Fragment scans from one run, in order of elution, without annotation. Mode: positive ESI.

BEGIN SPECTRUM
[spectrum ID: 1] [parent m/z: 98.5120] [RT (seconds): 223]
n|mass/charge|rel. int.
1|77.9980|31
2|87.0046|100
END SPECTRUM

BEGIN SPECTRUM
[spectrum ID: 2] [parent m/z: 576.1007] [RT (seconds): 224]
n|mass/charge|rel. int.
1|77.0373|4
2|105.0331|53
3|114.0362|12
4|116.0697|4
5|128.0533|5
6|160.0426|100
7|161.0420|5
8|162.0387|5
9|168.0012|5
10|174.0940|5
11|180.0019|4
12|182.0172|4
13|195.9956|38
14|197.9973|10
15|202.0876|4
16|220.0981|5
17|238.0056|6
18|261.1101|12
19|264.0726|5
20|295.0281|28
21|297.0277|6
22|337.1081|11
23|339.0017|4
24|365.1407|5
25|382.0806|4
26|454.0659|13
27|455.0717|4
28|456.0640|5
END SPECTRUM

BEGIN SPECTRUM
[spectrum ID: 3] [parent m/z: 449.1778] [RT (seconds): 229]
n|mass/charge|rel. int.
1|81.0707|12
2|124.0778|4
3|139.1128|6
4|171.1008|7
5|183.1008|5
6|187.0871|5
7|197.0084|7
8|203.1295|9
9|206.8583|5
10|227.1272|12
11|239.1615|5
12|241.1425|13
13|242.1477|10
14|244.9778|5
15|245.1519|5
16|249.1508|7
17|259.1589|7
18|261.1098|5
19|321.0545|6
20|337.1046|5
21|356.2107|5
22|411.2335|8
23|412.2598|5
24|429.2382|10
25|430.2530|13
26|431.2725|9
27|447.2621|5
28|449.1796|100
END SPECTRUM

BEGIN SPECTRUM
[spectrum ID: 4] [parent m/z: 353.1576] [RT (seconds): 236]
n|mass/charge|rel. int.
1|77.0039|7
2|95.0814|5
3|106.0447|5
4|117.0719|4
5|123.1263|5
6|129.0704|7
7|160.9902|8
8|163.1128|5
9|169.1120|5
10|198.0476|6
11|199.0712|7
12|209.1188|6
13|214.1638|7
14|233.1507|5
15|237.0740|5
16|237.2442|5
17|250.1787|8
18|256.0938|5
19|274.1790|5
20|277.2172|5
21|287.1588|5
22|296.0844|4
23|301.1806|5
24|306.1120|6
25|319.2173|4
26|324.1045|5
27|329.7413|5
28|353.1605|100
END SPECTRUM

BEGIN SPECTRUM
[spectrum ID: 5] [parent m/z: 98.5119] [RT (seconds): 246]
n|mass/charge|rel. int.
1|87.0073|70
2|96.0094|88
3|96.1234|100
END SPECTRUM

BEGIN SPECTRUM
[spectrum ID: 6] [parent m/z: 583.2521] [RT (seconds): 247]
n|mass/charge|rel. int.
1|125.0962|5
2|269.1370|12
3|334.2169|3
4|335.2197|18
5|337.1056|100
6|337.2324|4
7|338.1097|21
8|413.2235|4
9|580.3439|4
END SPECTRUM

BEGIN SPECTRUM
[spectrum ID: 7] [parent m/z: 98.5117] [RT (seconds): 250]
n|mass/charge|rel. int.
1|87.0027|77
2|87.5059|43
3|87.5248|54
4|88.0072|52
5|88.6707|47
6|89.1796|19
7|95.5059|38
8|95.9496|30
9|96.5270|30
10|98.5122|100
END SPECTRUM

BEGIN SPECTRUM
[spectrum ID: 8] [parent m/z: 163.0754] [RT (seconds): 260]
n|mass/charge|rel. int.
1|77.0368|14
2|79.0564|10
3|100.8653|11
4|105.0348|75
5|106.0383|18
6|107.0530|10
7|115.9650|7
8|116.9699|5
9|119.0684|10
10|119.9922|3
11|131.0506|9
12|132.0303|7
13|136.9901|8
14|145.0998|4
15|163.0775|100
END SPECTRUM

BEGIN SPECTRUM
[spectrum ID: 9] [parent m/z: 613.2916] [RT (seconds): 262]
n|mass/charge|rel. int.
1|93.0474|13
2|125.0916|14
3|129.0685|13
4|148.9029|13
5|151.0060|18
6|153.0244|19
7|160.1019|16
8|217.0688|13
9|223.0584|14
10|227.0572|34
11|235.0986|15
12|245.0690|23
13|273.0705|12
14|278.8695|15
15|285.1140|37
16|303.0286|16
17|319.1816|20
18|323.0394|12
19|352.2075|14
20|425.1826|14
21|435.5348|14
22|453.1819|28
23|471.1843|15
24|553.2446|14
25|610.3821|15
26|611.3228|19
27|611.4153|15
28|613.2917|100
END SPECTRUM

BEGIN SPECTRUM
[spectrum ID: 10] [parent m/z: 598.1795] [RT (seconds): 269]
n|mass/charge|rel. int.
1|114.0377|5
2|128.0541|10
3|140.9883|3
4|160.0428|100
5|161.0484|9
6|162.0389|6
7|168.0018|6
8|170.0203|4
9|174.0608|14
10|195.9964|22
11|197.9959|10
12|240.0219|5
13|295.0254|12
14|296.0337|4
15|297.0230|4
16|337.1074|4
17|428.0872|17
18|429.0930|4
19|430.0792|7
20|454.0616|10
21|472.0384|5
22|472.0765|8
23|474.0683|3
24|577.3098|3
25|595.3279|8
26|596.3495|7
END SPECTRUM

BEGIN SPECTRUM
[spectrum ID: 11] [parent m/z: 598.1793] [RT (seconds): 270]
n|mass/charge|rel. int.
1|81.0700|6
2|101.0623|4
3|114.0366|20
4|128.0518|20
5|130.0578|4
6|160.0435|100
7|161.0429|4
8|162.0378|5
9|168.0007|6
10|174.0611|17
11|182.0170|5
12|184.0238|5
13|195.9954|23
14|196.9977|8
15|197.9904|12
16|217.0743|4
17|224.0284|7
18|267.1506|4
19|295.0287|15
20|297.0238|11
21|415.2264|7
22|428.0826|22
23|430.0715|4
24|454.0669|14
25|456.0631|4
26|472.0785|11
27|595.3253|9
28|596.3515|5
END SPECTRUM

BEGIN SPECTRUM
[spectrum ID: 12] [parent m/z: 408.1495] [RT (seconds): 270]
n|mass/charge|rel. int.
1|81.0334|51
2|95.0817|41
3|112.1109|100
4|121.0642|49
5|121.0985|51
6|147.1109|70
7|149.0520|41
8|167.9979|45
9|195.0029|43
10|195.1202|57
11|196.0022|43
12|197.0167|40
13|209.1181|40
14|218.1539|43
15|234.0611|56
16|251.2496|57
17|267.1142|41
18|278.0092|41
19|278.1785|62
20|281.0515|55
21|326.2113|63
22|341.2074|56
23|369.1964|67
24|381.0547|56
25|385.0035|48
26|389.2439|62
27|390.1385|73
28|393.3051|57
END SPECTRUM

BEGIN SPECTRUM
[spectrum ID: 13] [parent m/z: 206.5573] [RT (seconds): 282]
n|mass/charge|rel. int.
1|77.0384|49
2|78.0393|5
3|81.0314|6
4|92.9095|5
5|95.0453|4
6|105.0341|100
7|122.9717|4
8|125.9885|5
9|132.9714|5
10|145.0845|3
11|147.9802|5
12|147.9944|6
13|150.1257|5
14|150.9821|10
15|160.9896|21
16|165.9916|4
17|166.1214|4
18|177.0017|4
19|179.0029|26
20|191.0340|5
21|195.0240|8
22|195.0528|7
23|197.0136|10
24|198.0187|11
25|204.0523|5
END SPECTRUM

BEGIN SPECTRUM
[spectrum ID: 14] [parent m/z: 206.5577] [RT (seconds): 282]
n|mass/charge|rel. int.
1|77.0400|8
2|81.0328|4
3|95.0483|4
4|105.0337|100
5|106.0367|9
6|149.1428|3
7|150.9807|5
8|160.9906|19
9|178.9999|18
10|182.0065|3
11|194.9741|5
12|197.0125|16
END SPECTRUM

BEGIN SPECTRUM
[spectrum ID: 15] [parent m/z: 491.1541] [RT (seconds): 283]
n|mass/charge|rel. int.
1|105.0333|17
2|149.0600|15
3|160.9914|5
4|179.0018|4
5|197.0126|6
6|215.0230|4
7|334.0974|100
8|335.0992|7
END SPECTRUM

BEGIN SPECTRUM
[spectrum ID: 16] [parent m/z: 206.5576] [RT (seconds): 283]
n|mass/charge|rel. int.
1|77.0361|8
2|78.0416|3
3|105.0022|4
4|105.0330|100
5|106.0353|10
6|111.0040|4
7|132.9737|8
8|139.0148|6
9|147.0838|3
10|151.0490|3
11|160.9928|6
12|179.0009|8
13|179.1033|4
14|180.0027|5
15|182.9737|3
16|195.0579|3
17|197.0125|22
18|202.0180|3
19|204.0494|5
END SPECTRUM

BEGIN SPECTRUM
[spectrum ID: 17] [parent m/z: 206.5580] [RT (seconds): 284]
n|mass/charge|rel. int.
1|81.0355|4
2|105.0328|100
3|106.0377|4
4|107.0900|4
5|132.0875|4
6|136.9693|3
7|160.9906|11
8|179.0038|8
9|195.0524|3
10|196.1149|3
11|197.0115|12
12|198.0173|5
13|204.0541|5
END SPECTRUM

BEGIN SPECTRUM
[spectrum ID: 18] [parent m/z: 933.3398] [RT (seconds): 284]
n|mass/charge|rel. int.
1|149.0609|11
2|150.0635|4
3|160.9916|17
4|161.9959|5
5|179.0018|28
6|187.0053|6
7|192.8839|5
8|197.0137|11
9|205.0177|6
10|215.0192|10
11|223.0313|5
12|249.0430|6
13|267.0564|7
14|285.0643|5
15|337.0984|4
16|355.2196|4
17|371.0798|14
18|373.2306|7
19|389.1026|4
20|451.0365|22
21|452.0403|4
22|469.0482|37
23|470.0528|13
24|471.0464|6
25|619.2274|100
26|620.2271|24
27|621.2313|8
28|637.2397|12
END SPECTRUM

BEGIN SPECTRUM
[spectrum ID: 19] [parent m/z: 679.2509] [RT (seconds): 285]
n|mass/charge|rel. int.
1|95.0465|4
2|137.0448|6
3|149.0543|4
4|160.9888|8
5|163.0791|4
6|164.0777|3
7|177.0930|4
8|189.0499|3
9|197.0135|6
10|309.1367|4
11|337.1027|51
12|338.1107|5
13|349.0754|3
14|363.1726|4
15|365.0452|4
16|365.1382|100
17|365.1963|3
18|366.1396|18
19|371.0803|3
20|387.1513|4
21|451.0502|5
22|503.3161|3
23|564.8839|3
24|619.2267|13
25|619.2816|4
26|620.2222|8
27|635.1955|4
28|677.1916|5
END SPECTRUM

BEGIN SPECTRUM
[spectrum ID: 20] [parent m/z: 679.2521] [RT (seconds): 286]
n|mass/charge|rel. int.
1|105.0348|3
2|114.0339|4
3|137.0463|4
4|138.0485|3
5|149.0577|5
6|150.0450|3
7|163.0072|3
8|223.0163|4
9|247.1653|4
10|267.0561|4
11|284.0302|3
12|285.0620|4
13|295.0966|3
14|315.0016|3
15|337.1068|44
16|338.1124|11
17|365.0854|3
18|365.1383|100
19|366.1378|24
20|371.1571|3
21|387.2499|3
22|450.2523|3
23|466.2381|4
24|619.2300|13
25|621.2354|5
26|677.1861|3
END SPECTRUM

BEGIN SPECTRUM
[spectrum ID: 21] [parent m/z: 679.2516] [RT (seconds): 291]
n|mass/charge|rel. int.
1|91.0549|5
2|98.0337|3
3|138.0161|4
4|151.0809|4
5|155.1059|5
6|163.0842|4
7|173.0502|4
8|177.0900|4
9|189.1158|4
10|209.1123|4
11|243.1014|6
12|287.0792|5
13|287.1748|3
14|337.1048|73
15|338.1122|4
16|363.2473|5
17|365.1361|100
18|365.2105|6
19|366.1370|15
20|473.3264|3
21|542.2610|4
22|563.2773|4
23|581.3263|4
24|583.1088|3
25|620.2388|4
26|621.3565|4
27|675.2775|4
28|677.4086|3
END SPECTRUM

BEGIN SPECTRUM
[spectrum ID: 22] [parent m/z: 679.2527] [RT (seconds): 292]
n|mass/charge|rel. int.
1|91.0556|4
2|127.0714|4
3|158.0947|4
4|163.1045|4
5|209.0777|7
6|243.0920|7
7|255.1029|4
8|275.0580|4
9|281.1339|4
10|303.2280|4
11|325.1084|5
12|336.9992|4
13|337.1091|68
14|337.1966|5
15|338.1063|17
16|362.2822|5
17|365.1355|100
18|366.1412|33
19|399.2446|4
20|411.1938|4
21|512.1801|4
22|546.0505|4
23|590.3087|4
24|621.2325|4
25|677.2070|4
26|677.3785|7
27|677.4290|4
28|677.4577|5
END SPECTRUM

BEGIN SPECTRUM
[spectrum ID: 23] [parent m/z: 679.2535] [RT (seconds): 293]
n|mass/charge|rel. int.
1|133.1022|6
2|137.0614|4
3|140.1068|5
4|167.0087|4
5|177.1091|4
6|195.1340|4
7|203.0587|4
8|208.9940|4
9|223.0657|4
10|237.0819|6
11|244.1752|4
12|250.2222|4
13|334.1514|4
14|337.1057|68
15|338.1101|12
16|365.1390|100
17|366.0215|5
18|366.1406|25
19|367.1421|5
20|367.1899|4
21|405.3074|4
22|418.0124|4
23|457.0705|4
24|479.2251|4
25|512.1638|6
26|538.2103|4
27|549.3264|4
28|591.8512|4
END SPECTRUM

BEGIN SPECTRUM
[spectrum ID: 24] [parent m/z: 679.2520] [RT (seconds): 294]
n|mass/charge|rel. int.
1|101.0573|5
2|107.0834|5
3|121.0979|6
4|128.0607|5
5|161.1398|6
6|163.1492|5
7|170.1089|6
8|181.0551|5
9|198.1475|6
10|243.1022|6
11|325.1137|5
12|329.0172|5
13|330.6711|6
14|331.1442|5
15|337.1039|76
16|338.1086|12
17|338.6699|5
18|364.2039|5
19|365.1369|100
20|366.1455|36
21|405.0251|5
22|431.3208|5
23|457.1815|6
24|490.5377|5
25|520.3171|7
26|651.3615|5
27|677.1813|5
28|677.3481|7
END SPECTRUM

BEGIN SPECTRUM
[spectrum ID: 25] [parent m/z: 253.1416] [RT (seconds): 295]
n|mass/charge|rel. int.
1|105.0336|5
2|113.0562|6
3|114.1265|7
4|119.0259|6
5|123.0463|7
6|125.0996|6
7|126.0949|7
8|139.1102|5
9|146.9967|6
10|148.1171|6
11|150.9876|6
12|152.9394|4
13|163.0778|4
14|167.1083|11
15|172.9468|6
16|174.9881|5
17|179.0042|5
18|180.8904|5
19|183.1476|7
20|202.9684|5
21|209.1899|6
22|213.7634|4
23|215.0189|5
24|218.0830|8
25|227.0634|7
26|231.0501|4
27|247.0783|5
28|253.1431|100
END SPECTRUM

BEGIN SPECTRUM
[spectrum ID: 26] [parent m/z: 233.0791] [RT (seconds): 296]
n|mass/charge|rel. int.
1|84.9581|9
2|92.0111|7
3|93.0723|10
4|98.9737|5
5|101.0233|83
6|102.0252|36
7|113.0255|5
8|118.9758|8
9|119.0334|8
10|126.1305|6
11|138.9644|5
12|140.9926|9
13|154.8232|7
14|160.9940|7
15|163.0293|5
16|169.9922|7
17|198.0114|7
18|233.0827|100
END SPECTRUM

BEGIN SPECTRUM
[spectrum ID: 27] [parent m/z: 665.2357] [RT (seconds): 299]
n|mass/charge|rel. int.
1|319.1086|3
2|337.1050|49
3|338.1109|15
4|339.1139|4
5|351.1221|100
6|352.1226|11
END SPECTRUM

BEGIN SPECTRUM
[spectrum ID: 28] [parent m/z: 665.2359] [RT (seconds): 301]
n|mass/charge|rel. int.
1|87.0445|3
2|89.0580|6
3|122.0646|5
4|177.1094|3
5|337.0616|3
6|337.1057|86
7|338.1097|16
8|339.1007|3
9|351.1212|100
10|352.1243|19
END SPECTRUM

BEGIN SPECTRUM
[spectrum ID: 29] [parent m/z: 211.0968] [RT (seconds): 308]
n|mass/charge|rel. int.
1|82.9577|5
2|86.0965|12
3|87.9225|9
4|95.0487|8
5|99.0406|9
6|100.9695|5
7|105.0327|69
8|106.0342|7
9|107.0476|8
10|121.1042|7
11|135.1147|11
12|140.9636|13
13|140.9966|7
14|149.0588|100
15|150.0583|6
16|151.0768|13
17|167.0351|8
18|168.0076|7
19|186.0440|12
20|196.1184|10
END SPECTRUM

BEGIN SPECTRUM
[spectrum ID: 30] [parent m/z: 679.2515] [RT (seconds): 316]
n|mass/charge|rel. int.
1|337.1057|100
2|338.1087|18
3|365.1358|52
4|366.1371|11
END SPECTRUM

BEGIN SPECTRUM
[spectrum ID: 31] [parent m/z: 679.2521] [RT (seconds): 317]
n|mass/charge|rel. int.
1|337.1060|100
2|338.1098|19
3|365.1364|56
4|366.1400|12
END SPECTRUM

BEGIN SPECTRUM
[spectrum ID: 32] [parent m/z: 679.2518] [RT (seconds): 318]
n|mass/charge|rel. int.
1|337.1068|100
2|338.1093|18
3|365.1362|50
4|366.1366|9
END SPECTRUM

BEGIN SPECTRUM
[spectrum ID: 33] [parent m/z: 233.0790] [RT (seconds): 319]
n|mass/charge|rel. int.
1|84.9587|6
2|105.0321|34
3|117.0679|6
4|119.0002|8
5|125.9622|7
6|150.9335|6
7|158.0523|6
8|160.9917|3
9|168.9219|4
10|179.0002|12
11|183.0284|4
12|187.0387|6
13|198.0137|7
14|215.0172|8
15|218.0781|5
16|227.9584|2
17|233.0811|100
END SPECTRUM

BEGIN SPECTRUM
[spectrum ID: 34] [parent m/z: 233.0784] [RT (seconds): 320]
n|mass/charge|rel. int.
1|95.0515|8
2|104.1072|10
3|105.0328|100
4|116.9977|8
5|123.0114|11
6|127.9752|7
7|150.9459|9
8|153.9815|7
9|159.0839|11
10|160.9901|9
11|161.9937|8
12|170.0230|6
13|178.9999|15
14|186.1025|7
15|193.0011|5
16|197.0132|18
17|209.0621|7
18|215.0237|46
19|218.1599|14
20|219.0233|7
21|233.0807|54
END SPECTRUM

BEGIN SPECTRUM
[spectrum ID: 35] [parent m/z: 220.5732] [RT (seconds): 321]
n|mass/charge|rel. int.
1|77.0365|34
2|78.0384|8
3|105.0330|100
4|106.0357|29
5|116.9994|20
6|126.9838|12
7|139.1133|9
8|149.1052|12
9|155.9319|5
10|160.9937|20
11|163.0803|14
12|164.9863|7
13|170.9944|10
14|172.0330|5
15|178.9996|32
16|182.9746|10
17|197.0126|40
18|200.9988|12
19|215.0233|44
20|219.0382|5
END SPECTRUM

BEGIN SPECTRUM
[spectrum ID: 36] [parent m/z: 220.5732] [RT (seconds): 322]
n|mass/charge|rel. int.
1|77.0377|20
2|78.0417|10
3|81.0352|5
4|95.0505|9
5|96.0464|8
6|100.9683|6
7|105.0339|100
8|106.0364|33
9|128.9617|5
10|129.8421|5
11|132.9799|4
12|150.9824|6
13|153.9958|4
14|155.9790|4
15|160.9912|18
16|161.9942|6
17|162.9851|5
18|163.0790|10
19|168.9924|4
20|179.0022|31
21|181.0386|5
22|196.9765|4
23|197.0127|59
24|209.0239|4
25|209.0637|5
26|211.0161|8
27|215.0243|38
28|218.0740|6
END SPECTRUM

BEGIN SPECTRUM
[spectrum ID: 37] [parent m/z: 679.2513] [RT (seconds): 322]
n|mass/charge|rel. int.
1|105.0314|5
2|163.0759|7
3|177.1122|3
4|319.1944|8
5|337.1062|57
6|337.2054|24
7|338.1082|11
8|338.2075|6
9|355.2090|4
10|365.1378|100
11|366.1400|19
12|367.1406|5
13|399.1122|3
END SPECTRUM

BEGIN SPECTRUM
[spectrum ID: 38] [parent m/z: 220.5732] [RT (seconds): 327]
n|mass/charge|rel. int.
1|77.0384|17
2|81.0333|5
3|95.0480|3
4|105.0338|100
5|106.0386|6
6|107.0443|4
7|117.0024|8
8|119.0483|4
9|121.1068|4
10|123.0825|3
11|147.9802|7
12|155.0398|3
13|160.9926|25
14|163.0769|15
15|165.0709|3
16|167.0381|4
17|168.0048|3
18|179.0030|30
19|184.0033|3
20|195.9779|4
21|197.0119|25
22|209.0248|4
23|209.0631|5
24|215.0191|16
END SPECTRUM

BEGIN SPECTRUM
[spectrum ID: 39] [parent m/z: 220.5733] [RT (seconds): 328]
n|mass/charge|rel. int.
1|77.0397|13
2|78.0411|5
3|105.0326|100
4|110.9806|3
5|114.0264|5
6|116.9805|4
7|117.0012|6
8|130.9981|5
9|133.9777|5
10|137.1269|4
11|146.1066|4
12|147.9839|11
13|148.9708|5
14|149.9933|5
15|155.0379|5
16|160.9908|25
17|161.9967|4
18|163.0758|21
19|170.9963|3
20|179.0003|27
21|180.0040|6
22|182.0096|4
23|184.0060|4
24|197.0123|31
25|212.9786|4
26|215.0224|18
27|216.0242|7
28|218.0845|7
END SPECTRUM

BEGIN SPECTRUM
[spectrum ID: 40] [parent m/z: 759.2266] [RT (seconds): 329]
n|mass/charge|rel. int.
1|99.0778|6
2|105.0325|9
3|133.0856|9
4|160.9908|19
5|161.9960|4
6|163.0752|19
7|179.0024|29
8|197.0136|18
9|215.0234|16
10|295.0912|4
11|313.0541|5
12|319.0481|12
13|365.1412|8
14|381.1064|12
15|382.1105|4
16|399.1150|39
17|400.1156|9
18|417.0781|16
19|418.0858|5
20|419.0804|5
21|435.0276|3
22|435.0901|100
23|436.0906|27
24|437.0864|31
25|438.0936|5
END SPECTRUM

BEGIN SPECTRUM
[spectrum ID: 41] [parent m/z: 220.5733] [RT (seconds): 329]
n|mass/charge|rel. int.
1|77.0385|7
2|95.0495|6
3|105.0335|100
4|106.0372|10
5|117.9855|3
6|150.9847|3
7|160.9927|8
8|163.0754|24
9|165.9915|6
10|178.9993|12
11|197.0117|27
12|209.0683|4
13|215.0227|19
14|218.0735|3
15|219.0354|4
END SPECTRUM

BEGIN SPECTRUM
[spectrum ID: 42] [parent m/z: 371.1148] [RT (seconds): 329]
n|mass/charge|rel. int.
1|77.0383|10
2|105.0328|100
3|145.0497|4
4|153.1272|3
5|163.0753|49
6|163.9527|4
7|179.0007|3
8|179.0801|3
9|189.0370|4
10|204.9754|3
11|212.9865|3
12|223.0023|3
13|293.0288|5
14|295.0823|3
15|311.0630|4
16|317.1272|3
END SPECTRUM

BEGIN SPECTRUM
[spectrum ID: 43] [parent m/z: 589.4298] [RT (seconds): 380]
n|mass/charge|rel. int.
1|83.0449|1
2|113.0583|1
3|117.0932|2
4|119.0887|2
5|163.0780|1
6|177.1132|2
7|179.0643|1
8|182.1087|2
9|193.1427|1
10|194.0559|1
11|238.9827|1
12|240.1763|1
13|283.0839|2
14|284.0056|1
15|295.1001|1
16|311.1910|2
17|327.0227|1
18|353.2650|1
19|369.2014|2
20|434.1074|1
21|464.3042|1
22|472.2544|2
23|486.2747|1
24|509.1646|1
25|552.2366|1
26|554.2558|1
27|587.4105|3
28|589.4318|100
END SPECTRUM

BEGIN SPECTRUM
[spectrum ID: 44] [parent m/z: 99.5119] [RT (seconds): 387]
n|mass/charge|rel. int.
1|80.0474|13
2|88.0027|51
3|97.0095|100
4|98.0009|23
END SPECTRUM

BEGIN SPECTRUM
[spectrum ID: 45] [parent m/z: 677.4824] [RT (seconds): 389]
n|mass/charge|rel. int.
1|83.0846|3
2|99.0436|2
3|133.0880|3
4|137.0900|2
5|151.1142|2
6|153.0925|2
7|169.0168|2
8|176.9839|2
9|187.9885|2
10|189.0331|2
11|209.1351|3
12|212.8656|2
13|235.1720|2
14|241.0009|2
15|330.1843|2
16|337.1079|13
17|363.1790|3
18|365.1365|16
19|366.1491|4
20|439.2766|2
21|459.2453|2
22|467.5223|2
23|520.3519|2
24|565.9365|2
25|616.0768|2
26|665.7424|3
27|674.3091|2
28|677.4798|100
END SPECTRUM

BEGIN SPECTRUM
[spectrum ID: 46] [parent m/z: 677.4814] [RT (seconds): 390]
n|mass/charge|rel. int.
1|99.0405|2
2|106.0425|4
3|117.0542|2
4|122.0988|3
5|133.0944|2
6|157.1358|2
7|195.1486|3
8|196.8660|2
9|201.1527|2
10|208.0951|2
11|213.0417|2
12|228.1469|3
13|261.1117|2
14|267.2036|3
15|297.2082|2
16|317.2461|2
17|337.1056|12
18|354.2227|2
19|365.1365|24
20|366.1431|10
21|391.2525|2
22|407.2024|2
23|503.3136|3
24|548.0907|2
25|561.3043|3
26|663.4431|4
27|675.2753|2
28|677.4849|100
END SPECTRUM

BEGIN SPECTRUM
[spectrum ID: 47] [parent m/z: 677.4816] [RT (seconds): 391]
n|mass/charge|rel. int.
1|109.0978|3
2|117.0708|3
3|133.0908|3
4|145.1038|4
5|155.1056|3
6|189.1182|3
7|207.1237|4
8|245.1388|3
9|272.0273|3
10|335.0169|5
11|337.1072|18
12|338.1038|3
13|361.2000|3
14|365.0884|6
15|365.1367|37
16|415.3318|3
17|425.2131|4
18|436.2100|3
19|447.8910|4
20|450.1245|3
21|473.8288|3
22|475.3182|3
23|607.7164|3
24|642.5157|3
25|660.5007|3
26|675.4336|6
27|675.6305|4
28|677.4771|100
END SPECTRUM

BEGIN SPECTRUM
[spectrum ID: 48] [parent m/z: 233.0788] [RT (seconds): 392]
n|mass/charge|rel. int.
1|81.0318|7
2|94.9018|6
3|102.9487|7
4|107.0632|5
5|116.9985|5
6|124.9900|6
7|133.9919|7
8|139.0077|8
9|140.9826|10
10|152.9777|5
11|159.0757|9
12|170.9518|6
13|173.0974|11
14|176.9781|4
15|181.1154|10
16|185.9741|9
17|192.9722|8
18|205.1252|8
19|210.1221|12
20|216.0601|8
21|218.0712|5
22|218.8675|7
23|221.9925|5
24|229.9690|7
25|233.0788|100
END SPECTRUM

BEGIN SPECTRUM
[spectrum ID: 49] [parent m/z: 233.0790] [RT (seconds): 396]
n|mass/charge|rel. int.
1|82.0685|11
2|114.9590|6
3|130.9963|8
4|136.9688|17
5|144.9716|11
6|145.9788|11
7|149.9407|9
8|157.0179|18
9|173.0290|10
10|174.0983|10
11|190.0988|7
12|203.0064|10
13|224.9794|5
14|233.0792|100
END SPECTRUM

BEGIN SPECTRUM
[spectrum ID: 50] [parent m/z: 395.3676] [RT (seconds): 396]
n|mass/charge|rel. int.
1|85.1018|24
2|93.0679|13
3|95.0853|11
4|97.1021|12
5|110.1009|15
6|123.1155|18
7|129.0721|13
8|132.9675|14
9|145.1030|29
10|147.1164|16
11|157.1010|15
12|159.1222|24
13|160.1233|12
14|167.0360|15
15|179.0790|14
16|195.1239|15
17|200.1558|19
18|279.1738|17
19|281.1696|13
20|289.2858|17
21|311.1870|13
22|329.1616|18
23|335.8636|14
24|337.0981|18
25|351.1109|14
26|359.3050|13
27|393.2319|12
28|395.3706|100
END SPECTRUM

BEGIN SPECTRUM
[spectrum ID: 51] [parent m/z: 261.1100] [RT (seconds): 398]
n|mass/charge|rel. int.
1|114.9730|13
2|143.9919|9
3|151.9341|11
4|155.0189|11
5|261.1125|100
END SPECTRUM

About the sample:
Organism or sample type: Homo sapiens
Acquired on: maXis
Study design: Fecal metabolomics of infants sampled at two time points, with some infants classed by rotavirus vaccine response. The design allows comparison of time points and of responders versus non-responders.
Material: stool
Recent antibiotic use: <1 month
Extract: ethanol extraction
Project: CMI - UVA Fecal Metabolomics 10.11.2018
Keywords: CMI, GNPS, Fecal, Metabolomics
